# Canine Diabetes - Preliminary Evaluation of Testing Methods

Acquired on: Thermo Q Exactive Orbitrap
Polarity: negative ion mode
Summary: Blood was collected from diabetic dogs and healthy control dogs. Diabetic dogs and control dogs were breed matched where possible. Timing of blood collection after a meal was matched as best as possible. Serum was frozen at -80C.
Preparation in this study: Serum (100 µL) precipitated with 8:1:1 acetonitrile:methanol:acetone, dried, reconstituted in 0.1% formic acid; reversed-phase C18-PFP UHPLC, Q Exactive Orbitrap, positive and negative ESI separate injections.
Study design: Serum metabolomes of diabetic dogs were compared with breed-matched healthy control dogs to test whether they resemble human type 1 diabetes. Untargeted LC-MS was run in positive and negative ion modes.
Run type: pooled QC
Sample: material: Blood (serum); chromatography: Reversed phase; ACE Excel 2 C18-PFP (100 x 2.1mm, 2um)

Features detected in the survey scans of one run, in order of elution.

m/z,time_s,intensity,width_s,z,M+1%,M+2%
201.0781,942,5.7e4,5,-,-,-
158.0551,942,5.2e4,11,-,-,-
142.0158,942,4.5e4,2,-,-,-
119.0612,942,4.4e4,2,-,-,-
241.0841,942,4.4e4,6,-,-,-
132.0321,942,4.3e4,2,-,-,-
126.0670,942,4.2e4,2,-,-,-
201.0893,942,4.1e4,2,-,-,-
139.0512,942,4.0e4,8,-,-,-
209.0582,942,3.5e4,2,-,-,-
138.0308,942,3.5e4,3,-,-,-
172.0277,942,3.4e4,2,-,-,-
172.0514,942,3.4e4,5,-,-,-
144.0201,942,3.3e4,2,-,-,-
220.0838,942,3.3e4,3,-,-,-
226.0734,942,3.0e4,4,-,-,-
238.0844,942,2.9e4,2,-,-,-
264.1002,942,2.9e4,2,-,-,-
80.0249,942,2.0e5,8,-,-,-
106.0128,942,5.2e4,6,-,-,-
84.0198,942,4.2e4,3,-,-,-
186.0423,942,3.8e4,2,-,-,-
226.0843,942,3.1e4,7,-,-,-
92.9285,942,3.5e4,2,-,-,-
119.0487,943,4.2e4,7,-,-,-
157.0618,943,3.2e4,7,-,-,-
146.9658,945,3.1e4,8,-,-,-
277.0089,945,2.9e4,3,-,-,-
117.0600,945,4.3e4,4,-,-,-
116.7955,946,4.2e4,4,-,-,-
119.0442,947,3.4e4,5,-,-,-
206.0684,947,3.1e4,2,-,-,-
119.9469,948,3.1e4,6,-,-,-
212.0576,948,3.0e4,5,-,-,-
318.7789,948,3.8e4,23,-,-,-
155.8655,948,3.8e4,7,-,-,-
144.0445,949,5.0e4,1,-,-,-
142.0157,949,4.6e4,1,-,-,-
187.0981,949,3.6e4,2,-,-,-
255.0998,950,3.0e4,3,-,-,-
175.0259,950,2.9e4,1,-,-,-
158.0360,951,5.2e4,4,-,-,-
199.0626,951,4.2e4,3,-,-,-
129.0204,951,3.4e4,2,-,-,-
264.1000,951,3.2e4,1,-,-,-
112.9986,951,9.1e4,32,-,-,-
206.9671,951,4.0e4,4,-,-,-
93.0203,951,3.3e4,2,-,-,-
82.9537,951,3.8e4,3,-,-,-
200.8589,952,3.1e4,4,-,-,-
157.0617,952,3.0e4,7,-,-,-
117.0609,953,3.3e4,2,-,-,-
104.9287,953,8.9e4,245,-,-,-
119.9240,954,3.0e4,4,-,-,-
176.0578,955,4.4e4,3,-,-,-
115.0514,955,4.1e4,3,-,-,-
178.0735,955,4.1e4,2,-,-,-
194.0569,955,3.0e4,2,-,-,-
220.0839,955,2.9e4,2,-,-,-
197.0579,956,3.7e4,1,-,-,-
172.0278,957,3.2e4,1,-,-,-
112.0154,957,2.9e4,5,-,-,-
125.0357,958,2.0e5,49,-,-,-
140.0467,958,1.9e5,25,-,-,-
113.0355,958,1.2e5,17,-,-,-
127.0514,958,1.1e5,76,-,-,-
154.0622,958,8.3e4,11,-,-,-
178.0622,958,7.2e4,7,-,-,-
187.0734,958,5.5e4,5,-,-,-
155.0461,958,5.1e4,2,-,-,-
139.0511,958,5.0e4,3,-,-,-
167.0573,958,4.6e4,5,-,-,-
231.0996,958,3.8e4,2,-,-,-
149.0832,958,3.7e4,3,-,-,-
144.0315,958,3.6e4,3,-,-,-
218.0682,958,3.5e4,4,-,-,-
192.0889,958,3.2e4,2,-,-,-
168.0418,958,3.0e4,2,-,-,-
90.9810,958,3.4e4,21,-,-,-
176.0828,958,3.0e4,2,-,-,-
176.8593,959,3.7e4,7,-,-,-
175.0261,960,2.9e4,5,-,-,-
178.8419,960,3.2e4,4,-,-,-
121.0598,960,7.3e4,5,-,-,-
172.0708,960,5.4e4,3,-,-,-
243.0997,960,5.2e4,2,-,-,-
158.0723,960,5.1e4,3,-,-,-
140.0254,960,4.0e4,4,-,-,-
208.0629,960,4.0e4,5,-,-,-
226.0735,960,3.9e4,4,-,-,-
149.0549,960,3.3e4,2,-,-,-
251.1049,960,3.2e4,4,-,-,-
129.0457,960,2.9e4,2,-,-,-
132.0205,960,9.7e4,6,-,-,-
211.0737,960,7.5e4,4,-,-,-
128.0254,960,5.8e4,3,-,-,-
114.0099,960,3.9e4,2,-,-,-
203.0938,960,3.7e4,2,-,-,-
154.0411,961,3.3e4,6,-,-,-
230.0683,961,3.1e4,3,-,-,-
217.0731,961,3.0e4,2,-,-,-
201.0891,961,4.2e4,6,-,-,-
111.0393,962,4.3e4,5,-,-,-
116.8962,962,1.2e5,2,-,-,-
194.0472,963,3.0e4,3,-,-,-
182.0566,964,4.9e4,2,-,-,-
117.0605,964,3.3e4,2,-,-,-
134.0474,964,2.9e4,2,-,-,-
98.0356,964,7.1e4,5,-,-,-
142.0158,964,3.7e4,5,-,-,-
116.9622,965,1.3e5,14,-,-,-
188.0942,965,6.3e4,5,-,-,-
117.0458,965,4.4e4,4,-,-,-
191.0937,966,7.9e4,15,-,-,-
176.0579,966,4.9e4,2,-,-,-
122.0722,966,4.4e4,3,-,-,-
203.0938,966,4.1e4,2,-,-,-
164.0828,966,4.1e4,6,-,-,-
199.0627,966,3.9e4,5,-,-,-
84.0198,966,3.5e4,2,-,-,-
251.1050,966,3.4e4,3,-,-,-
197.0831,966,3.0e4,3,-,-,-
208.0628,966,2.9e4,1,-,-,-
146.0361,966,1.1e5,12,-,-,-
174.8635,966,9.3e4,193,-,-,-
928.5278,966,5.6e4,124,1,20,-
132.0320,966,4.3e4,11,-,-,-
224.0940,966,4.1e4,1,-,-,-
191.0573,967,2.1e5,25,-,-,-
189.0781,967,1.6e5,6,-,-,-
169.0519,967,1.4e5,2,-,-,-
116.8946,967,1.3e5,15,-,-,-
196.0627,967,1.2e5,4,-,-,-
182.0472,967,1.2e5,4,-,-,-
147.0311,967,1.0e5,25,-,-,-
135.0566,967,8.7e4,3,-,-,-
115.0304,967,8.2e4,2,-,-,-
199.0737,967,7.9e4,5,-,-,-
117.0288,967,7.6e4,10,-,-,-
212.0941,967,7.4e4,7,-,-,-
114.0099,967,6.9e4,1,-,-,-
81.0453,967,6.7e4,2,-,-,-
151.0624,967,6.7e4,22,-,-,-
133.0598,967,5.8e4,4,-,-,-
158.0723,967,5.5e4,4,-,-,-
181.0519,967,5.4e4,4,-,-,-
174.0423,967,5.3e4,3,-,-,-
255.0999,967,4.9e4,4,-,-,-
140.0255,967,4.7e4,2,-,-,-
229.0842,967,4.7e4,2,-,-,-
172.0516,967,4.0e4,3,-,-,-
230.1047,967,3.9e4,2,-,-,-
277.0090,967,3.8e4,1,-,-,-
185.0469,967,3.7e4,1,-,-,-
129.0205,967,3.7e4,3,-,-,-
238.0844,967,3.2e4,4,-,-,-
136.0151,967,3.1e4,3,-,-,-
176.0828,967,3.0e4,2,-,-,-
145.0401,967,3.0e4,2,-,-,-
108.0394,967,6.3e4,43,-,-,-
162.0783,967,5.1e4,4,-,-,-
227.1050,967,4.9e4,2,-,-,-
218.1047,967,3.1e4,1,-,-,-
157.0619,967,3.1e4,6,-,-,-
879.5947,967,6.3e4,53,-,-,-
193.9324,969,3.1e4,9,-,-,-
118.0046,970,6.8e4,2,-,-,-
186.0423,970,3.9e4,1,-,-,-
167.0573,970,3.9e4,3,-,-,-
173.0578,970,3.7e4,3,-,-,-
117.0608,970,3.6e4,2,-,-,-
149.0547,970,3.2e4,3,-,-,-
80.0249,970,1.9e5,6,-,-,-
97.0405,970,1.7e5,4,-,-,-
93.0093,970,1.5e5,2,-,-,-
89.0141,970,1.3e5,2,-,-,-
135.0311,970,1.1e5,84,-,-,-
156.0315,970,9.6e4,1,-,-,-
94.0043,970,7.5e4,2,-,-,-
99.0199,970,7.5e4,1,-,-,-
102.0096,970,5.9e4,2,-,-,-
94.0407,970,5.3e4,2,-,-,-
79.0296,970,5.2e4,5,-,-,-
105.0329,970,5.0e4,1,-,-,-
130.0285,970,4.2e4,2,-,-,-
241.0841,970,4.2e4,3,-,-,-
96.0087,970,4.1e4,2,-,-,-
144.0441,970,4.0e4,1,-,-,-
185.0467,970,3.8e4,1,-,-,-
84.0198,970,3.7e4,3,-,-,-
132.0321,970,3.6e4,2,-,-,-
96.0326,970,3.3e4,1,-,-,-
172.0278,970,3.3e4,2,-,-,-
209.0677,970,3.2e4,3,-,-,-
100.0037,970,3.2e4,3,-,-,-
133.0155,970,3.2e4,1,-,-,-
116.7956,970,3.1e4,2,-,-,-
118.0237,970,3.1e4,2,-,-,-
187.0819,970,2.9e4,3,-,-,-
227.0686,970,2.9e4,4,-,-,-
112.9986,970,7.5e4,13,-,-,-
139.0511,971,4.7e4,1,-,-,-
215.0685,971,3.2e4,1,-,-,-
187.0983,971,3.2e4,1,-,-,-
251.1047,971,3.0e4,1,-,-,-
101.0355,971,2.9e4,2,-,-,-
133.0600,971,5.2e4,3,-,-,-
148.0629,971,4.6e4,3,-,-,-
182.0565,971,3.8e4,2,-,-,-
153.0306,971,3.1e4,3,-,-,-
106.0117,972,4.9e4,5,-,-,-
229.0840,972,4.5e4,3,-,-,-
168.0413,972,3.7e4,2,-,-,-
115.0401,972,3.7e4,4,-,-,-
139.0625,972,3.1e4,2,-,-,-
220.0838,972,3.7e4,2,-,-,-
187.0982,972,3.4e4,2,-,-,-
243.0996,972,5.7e4,2,-,-,-
158.0552,972,5.0e4,3,-,-,-
227.1051,972,4.7e4,2,-,-,-
197.0579,972,4.0e4,1,-,-,-
141.0207,972,1.5e5,2,-,-,-
200.0940,972,1.3e5,2,-,-,-
156.0315,972,1.0e5,1,-,-,-
114.0099,972,5.8e4,2,-,-,-
130.0284,972,5.5e4,2,-,-,-
144.0443,972,5.4e4,2,-,-,-
199.0625,972,5.1e4,2,-,-,-
93.0283,972,4.7e4,6,-,-,-
144.0201,972,4.7e4,2,-,-,-
224.0939,972,4.2e4,2,-,-,-
135.0201,972,3.9e4,2,-,-,-
208.0628,972,3.4e4,4,-,-,-
149.0546,972,3.0e4,4,-,-,-
163.9080,973,4.2e4,5,-,-,-
927.5251,973,1.2e5,131,-,-,-
128.0253,973,5.4e4,1,-,-,-
117.0606,974,3.0e4,1,-,-,-
180.8996,974,2.9e4,2,-,-,-
176.8432,974,3.1e4,7,-,-,-
533.1817,975,5.0e4,6,-,-,-
149.0549,975,3.0e4,2,-,-,-
116.9612,976,1.3e5,9,-,-,-
142.0159,976,5.4e4,1,-,-,-
144.0443,976,4.2e4,2,-,-,-
184.0719,976,4.0e4,1,-,-,-
230.1044,976,3.8e4,1,-,-,-
138.0309,976,3.8e4,3,-,-,-
144.0317,976,3.7e4,3,-,-,-
112.0404,976,3.1e4,2,-,-,-
194.0474,976,2.9e4,3,-,-,-
141.0207,977,1.4e5,2,-,-,-
170.0472,977,1.3e5,4,-,-,-
156.0314,977,8.5e4,1,-,-,-
118.0045,977,7.2e4,2,-,-,-
164.0658,977,5.4e4,12,-,-,-
227.1049,977,5.2e4,2,-,-,-
168.0314,977,5.1e4,2,-,-,-
241.0840,977,4.1e4,2,-,-,-
186.0424,977,4.0e4,3,-,-,-
197.0580,977,3.7e4,2,-,-,-
227.0685,977,2.9e4,2,-,-,-
812.5817,977,2.9e4,3,-,-,-
150.9164,977,6.9e4,91,-,-,-
155.0363,977,2.2e5,8,-,-,-
158.0471,977,2.2e5,25,-,-,-
143.0363,977,2.1e5,8,-,-,-
177.0781,977,2.0e5,7,-,-,-
164.0466,977,2.0e5,8,-,-,-
198.0784,977,1.9e5,8,-,-,-
119.0249,977,1.5e5,8,-,-,-
135.0677,977,1.5e5,4,-,-,-
225.0892,977,1.4e5,1,-,-,-
142.0409,977,1.3e5,8,-,-,-
210.0785,977,1.3e5,3,-,-,-
182.0472,977,1.3e5,6,-,-,-
196.0627,977,1.2e5,6,-,-,-
159.0311,977,1.1e5,3,-,-,-
112.0517,977,1.1e5,4,-,-,-
200.0938,977,1.0e5,1,-,-,-
214.0735,977,9.9e4,4,-,-,-
132.0204,977,9.9e4,1,-,-,-
237.0893,977,9.4e4,1,-,-,-
165.0781,977,9.3e4,6,-,-,-
223.0736,977,9.2e4,2,-,-,-
204.0888,977,8.5e4,1,-,-,-
199.0736,977,7.8e4,4,-,-,-
212.0941,977,7.7e4,1,-,-,-
185.0831,977,7.6e4,1,-,-,-
110.0438,977,7.6e4,20,-,-,-
121.0597,977,7.2e4,1,-,-,-
201.0781,977,6.8e4,2,-,-,-
228.0891,977,6.4e4,7,-,-,-
167.0363,977,6.2e4,11,-,-,-
252.1001,977,6.2e4,4,-,-,-
162.0784,977,6.1e4,6,-,-,-
187.0735,977,6.0e4,3,-,-,-
182.0567,977,5.0e4,1,-,-,-
137.0550,977,4.9e4,1,-,-,-
106.0698,977,4.8e4,6,-,-,-
201.0892,977,4.7e4,1,-,-,-
119.0486,977,4.4e4,3,-,-,-
189.0416,977,4.1e4,1,-,-,-
122.0722,977,4.1e4,4,-,-,-
140.0254,977,4.0e4,2,-,-,-
226.0843,977,4.0e4,5,-,-,-
218.1046,977,3.9e4,1,-,-,-
226.0732,977,3.8e4,3,-,-,-
167.0573,977,3.6e4,4,-,-,-
144.0201,977,3.4e4,3,-,-,-
120.0441,977,3.4e4,3,-,-,-
222.0785,977,3.4e4,1,-,-,-
151.0511,977,3.4e4,3,-,-,-
122.0553,977,3.3e4,3,-,-,-
231.0997,977,3.3e4,5,-,-,-
235.0737,977,3.2e4,3,-,-,-
170.0562,977,3.1e4,3,-,-,-
181.0731,977,3.1e4,2,-,-,-
187.0818,977,2.9e4,3,-,-,-
108.0566,978,1.3e5,4,-,-,-
190.0734,978,1.2e5,8,-,-,-
156.0566,978,7.3e4,2,-,-,-
177.0417,978,5.7e4,10,-,-,-
168.0777,978,5.4e4,5,-,-,-
126.0671,978,4.9e4,19,-,-,-
114.0099,978,4.4e4,1,-,-,-
160.0706,978,3.6e4,2,-,-,-
149.0548,978,3.1e4,5,-,-,-
102.9329,978,1.6e5,131,-,-,-
845.5660,978,4.5e4,3,-,-,-
538.1268,978,3.0e4,5,-,-,-
117.0605,979,4.4e4,2,-,-,-
116.7972,979,3.4e4,1,-,-,-
133.0408,979,1.2e5,7,-,-,-
135.0566,979,8.3e4,3,-,-,-
174.0671,979,5.8e4,3,-,-,-
176.0465,979,5.4e4,7,-,-,-
158.0551,979,5.2e4,3,-,-,-
197.0830,979,3.8e4,1,-,-,-
172.0709,979,4.3e4,3,-,-,-
203.0574,979,4.1e4,2,-,-,-
206.9668,979,3.1e4,4,-,-,-
264.1000,980,3.6e4,2,-,-,-
154.0412,980,3.1e4,2,-,-,-
134.0724,980,2.2e5,8,-,-,-
134.0598,980,5.3e4,3,-,-,-
158.0723,980,5.0e4,2,-,-,-
199.0626,980,3.9e4,4,-,-,-
207.0887,980,3.3e4,5,-,-,-
105.0456,980,1.3e5,24,-,-,-
193.0729,980,6.8e4,3,-,-,-
243.0997,980,4.3e4,5,-,-,-
203.0939,980,4.3e4,2,-,-,-
255.0999,980,3.6e4,2,-,-,-
149.0832,980,3.6e4,2,-,-,-
96.0087,980,3.2e4,2,-,-,-
95.0248,980,2.1e5,15,-,-,-
106.0125,980,5.0e4,4,-,-,-
117.0605,980,3.4e4,2,-,-,-
135.0393,980,3.1e4,4,-,-,-
145.0399,980,3.1e4,2,-,-,-
94.0296,980,3.1e4,5,-,-,-
173.0577,980,3.1e4,6,-,-,-
275.0110,980,6.8e4,30,-,-,-
157.0618,980,3.1e4,3,-,-,-
93.0202,981,3.1e4,1,-,-,-
117.0458,982,4.5e4,1,-,-,-
119.0442,982,3.7e4,2,-,-,-
923.5820,982,6.6e4,104,-,-,-
179.0938,982,4.6e4,3,-,-,-
119.0612,982,4.5e4,2,-,-,-
203.0937,983,5.2e4,2,-,-,-
224.0940,983,3.4e4,3,-,-,-
141.0208,983,1.8e5,3,-,-,-
174.0785,983,1.4e5,2,-,-,-
142.0158,983,6.5e4,2,-,-,-
144.0444,983,5.4e4,5,-,-,-
186.0424,983,5.1e4,2,-,-,-
132.0321,983,4.7e4,2,-,-,-
185.0467,983,4.4e4,5,-,-,-
102.0096,983,3.9e4,2,-,-,-
120.0443,983,3.9e4,3,-,-,-
251.1049,983,3.4e4,2,-,-,-
183.0423,983,3.4e4,1,-,-,-
145.0154,983,3.3e4,2,-,-,-
227.0688,983,3.3e4,3,-,-,-
99.9254,983,2.2e5,2,-,-,-
922.5790,983,1.1e5,126,-,-,-
212.0941,983,7.3e4,3,-,-,-
137.0550,983,3.4e4,4,-,-,-
116.8948,984,1.3e5,15,-,-,-
90.9803,984,3.0e4,7,-,-,-
110.0249,984,3.1e4,4,-,-,-
878.5918,984,1.0e5,80,-,-,-
151.0126,985,4.1e4,5,-,-,-
112.9987,985,7.7e4,6,-,-,-
93.0203,986,3.0e4,4,-,-,-
251.1051,987,3.4e4,3,-,-,-
257.1156,987,3.0e4,3,-,-,-
216.0889,987,9.2e4,9,-,-,-
